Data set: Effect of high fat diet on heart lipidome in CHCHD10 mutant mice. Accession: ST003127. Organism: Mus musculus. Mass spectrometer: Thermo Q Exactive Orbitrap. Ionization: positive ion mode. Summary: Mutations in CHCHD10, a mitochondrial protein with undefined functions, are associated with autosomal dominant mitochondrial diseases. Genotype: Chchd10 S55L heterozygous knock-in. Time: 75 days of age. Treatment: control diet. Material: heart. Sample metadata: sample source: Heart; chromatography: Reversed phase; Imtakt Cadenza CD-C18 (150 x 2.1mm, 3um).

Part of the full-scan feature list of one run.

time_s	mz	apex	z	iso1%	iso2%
378	1030.6802	6.9e5	-	-	-
378	1008.6973	6.7e5	-	-	-
378	1015.7415	6.1e5	-	-	-
378	636.3566	6.0e5	-	-	-
378	1078.7622	6.0e5	-	-	-
378	613.3508	5.5e5	-	-	-
378	612.3223	5.5e5	-	-	-
378	570.4558	4.9e5	-	-	-
378	601.3332	3.4e5	-	-	-
379	1043.7007	5.0e6	1	57	24
379	1065.6828	1.8e6	1	56	-
379	1076.7596	9.0e5	-	-	-
379	522.4074	6.9e5	-	-	-
379	522.3021	6.4e5	-	-	-
379	1071.7207	4.7e5	-	-	-
379	486.3447	4.4e5	-	-	-
379	1002.6562	4.0e5	-	-	-
379	526.3649	3.5e5	-	-	-
380	339.2884	1.4e6	-	-	-
380	286.3097	1.4e6	1	15	-
380	522.3215	1.0e6	-	-	-
380	523.3170	5.9e5	-	-	-
380	1089.7029	3.9e5	-	-	-
380	677.4601	3.2e5	-	-	-
381	1004.6632	2.1e6	1	43	13
381	975.6382	1.9e6	1	55	16
381	982.6817	1.7e6	1	52	-
381	556.4404	6.7e5	1	25	-
381	1019.6015	6.1e5	1	44	-
381	1023.6363	5.3e5	-	-	-
381	1026.6466	5.2e5	-	-	-
381	629.3141	4.6e5	-	-	-
382	907.5760	3.2e6	1	47	-
382	436.2810	1.9e6	1	25	-
382	997.6201	1.7e6	1	61	17
382	313.2727	1.7e6	1	21	-
382	971.6045	6.6e5	1	44	-
382	949.6217	6.2e5	-	-	-
382	526.4304	5.1e5	-	-	-
382	463.1301	3.9e5	1	23	-
382	955.5746	3.6e5	-	-	-
382	480.1567	3.3e5	-	-	-
383	498.2554	1.7e6	1	30	-
383	929.5578	1.7e6	1	52	18
383	492.2478	1.3e6	1	29	-
383	760.5825	6.4e5	-	-	-
383	787.6023	6.4e5	-	-	-
383	951.5398	6.2e5	-	-	-
383	810.5984	6.1e5	-	-	-
383	782.5672	5.2e5	-	-	-
383	598.3847	5.1e5	1	35	-
383	806.5678	4.7e5	-	-	-
383	414.3566	4.0e5	-	-	-
383	538.2432	3.2e5	-	-	-
383	973.5215	3.0e5	-	-	-
383	945.5254	2.7e5	-	-	-
385	512.4147	6.2e5	1	23	-
385	658.5084	3.6e5	-	-	-
385	496.3982	3.5e5	-	-	-
385	514.2298	3.2e5	-	-	-
386	482.4043	4.7e5	-	-	-
386	372.2890	4.0e5	1	24	-
387	415.3882	7.7e5	1	25	-
387	586.3468	6.8e5	1	32	-
387	602.3197	2.9e5	-	-	-
388	392.3124	1.5e6	1	27	-
388	940.6355	1.4e6	1	61	21
388	408.2863	1.3e6	1	24	-
388	962.6177	7.5e5	1	52	-
388	354.3359	4.5e5	1	35	-
388	984.5996	3.3e5	1	47	-
389	538.3490	4.8e6	1	29	-
389	995.6769	2.1e6	1	39	13
389	531.3148	1.5e6	1	24	-
389	540.3655	1.4e6	1	35	-
389	1030.6792	1.0e6	1	51	19
389	508.3261	6.7e5	-	-	-
389	1017.6525	6.4e5	-	-	-
389	666.4322	6.1e5	1	40	-
389	933.5913	5.6e5	1	56	-
389	1037.7247	5.0e5	1	45	-
389	562.3480	4.3e5	1	42	-
389	560.3307	3.5e5	-	-	-
389	547.2899	3.2e5	-	-	-
389	994.6705	3.1e5	-	-	-
389	688.4140	2.9e5	-	-	-
390	486.3450	4.4e6	-	-	-
390	973.6950	4.4e6	1	42	16
390	336.3251	2.9e6	1	24	2
390	525.3077	2.5e6	-	-	-
390	988.6323	2.0e6	1	53	18
390	469.3408	1.4e6	1	35	-
390	346.3324	1.0e6	1	25	-
390	1008.6975	9.3e5	1	56	14
390	1010.6151	6.7e5	1	42	-
390	972.6886	5.6e5	-	-	-
390	1015.7420	4.8e5	1	46	-
390	1023.6357	4.5e5	1	61	-
390	392.2916	4.1e5	-	-	-
390	412.3770	3.0e5	-	-	-
390	1004.6020	2.7e5	-	-	-
392	502.2891	7.1e6	1	28	4
392	966.6507	5.0e6	1	48	17
392	959.6058	2.1e6	1	50	19
392	518.2643	1.9e6	1	25	6
392	570.3524	1.8e6	1	32	-
392	376.3175	1.1e6	1	23	-
392	981.5870	7.4e5	1	66	15
392	468.3885	7.2e5	1	27	-
392	1001.6527	4.8e5	1	64	35
392	319.2987	4.7e5	1	25	-
392	965.6448	3.6e5	-	-	-
392	1003.5695	2.8e5	-	-	-
393	462.2966	1.1e6	1	24	-
393	524.2714	9.1e5	1	21	-
393	586.3265	5.8e5	1	37	-
393	399.3939	2.9e5	1	22	-
393	340.2919	2.7e5	-	-	-
395	502.3254	3.2e6	1	27	4
395	1080.6331	2.3e6	1	53	19
395	1102.6139	1.8e6	1	64	21
395	1087.6770	1.5e6	1	70	17
395	565.3123	1.4e6	1	31	-
395	1109.6593	1.3e6	1	65	27
395	518.2999	1.1e6	1	30	5
395	1124.5952	4.7e5	1	59	-
395	1131.6412	4.4e5	1	49	-
395	543.4141	3.4e5	1	36	-
395	598.4512	2.8e5	-	-	-
396	341.3041	4.5e6	1	25	3
396	639.2879	1.5e6	1	32	11
396	618.3598	6.1e5	1	36	-
396	646.3904	4.6e5	1	31	-
396	600.3493	4.3e5	-	-	-
396	312.3616	4.2e5	1	25	-
396	438.3781	3.9e5	-	-	-
396	574.3858	3.2e5	-	-	-
396	1118.5851	2.7e5	-	-	-
397	645.2972	1.9e6	1	31	-
397	714.4671	5.3e5	1	49	-
397	661.2699	3.5e5	1	49	-
397	707.2669	2.9e5	1	31	-
399	424.3623	5.5e5	1	28	-
399	636.4221	3.2e5	1	37	-
400	681.3414	2.9e6	-	-	-
400	536.3701	1.4e6	1	30	-
400	695.3571	1.0e6	-	-	-
400	420.3312	5.4e5	1	26	-
400	768.3730	4.5e5	1	51	-
400	597.3322	3.7e5	1	27	-
400	348.2887	3.1e5	1	13	-
400	824.3879	3.1e5	1	43	-
401	675.2597	6.7e6	1	35	11
401	659.2854	6.1e6	1	37	6
401	697.3598	5.0e6	1	42	10
401	526.3130	4.2e6	1	24	4
401	724.4084	4.1e6	1	43	10
401	696.3793	1.7e6	-	-	-
401	700.3122	1.7e6	1	35	9
401	710.3926	1.4e6	1	47	8
401	427.3604	9.0e5	1	13	-
401	548.2944	8.3e5	1	29	-
401	792.4092	5.2e5	1	43	16
401	680.3464	4.3e5	-	-	-
401	878.5805	3.9e5	1	50	-
401	581.2426	3.6e5	-	-	-
402	352.3201	4.9e6	1	25	4
402	374.3021	9.7e5	1	21	-
402	335.2936	9.2e5	1	26	-
402	397.3781	3.5e5	1	23	-
402	390.2756	3.0e5	-	-	-
402	570.2775	2.8e5	1	27	-
404	506.3599	3.7e6	1	30	6
404	358.3671	2.8e6	1	25	4
404	425.2653	4.9e5	1	28	-
404	441.2393	3.2e5	1	40	-
406	623.3479	9.5e5	1	34	-
406	504.3412	6.8e5	1	26	-
406	506.3239	6.2e5	1	26	-
407	532.3365	2.5e6	1	30	5
407	452.3727	2.4e6	1	29	5
407	548.3111	6.0e5	1	32	-
407	380.3364	3.1e5	1	26	-
408	324.2892	1.6e6	1	24	-
408	363.3098	3.4e5	1	23	-
409	574.3860	5.8e5	1	31	7
413	508.3759	4.7e6	1	29	4
413	536.3705	2.0e6	1	28	6
413	650.4384	1.3e6	1	34	9
414	460.2792	3.8e6	1	26	4
414	482.2614	1.3e6	1	24	3
414	875.5873	5.1e5	1	49	11
414	513.3185	5.0e5	1	28	-
414	476.2534	4.6e5	1	24	-
414	530.3580	3.6e5	1	29	-
414	897.5694	3.6e5	1	60	-
414	535.3000	3.5e5	1	34	-
414	495.3080	3.5e5	1	31	-
414	498.2353	2.7e5	1	21	-
415	430.3897	4.9e5	1	29	-
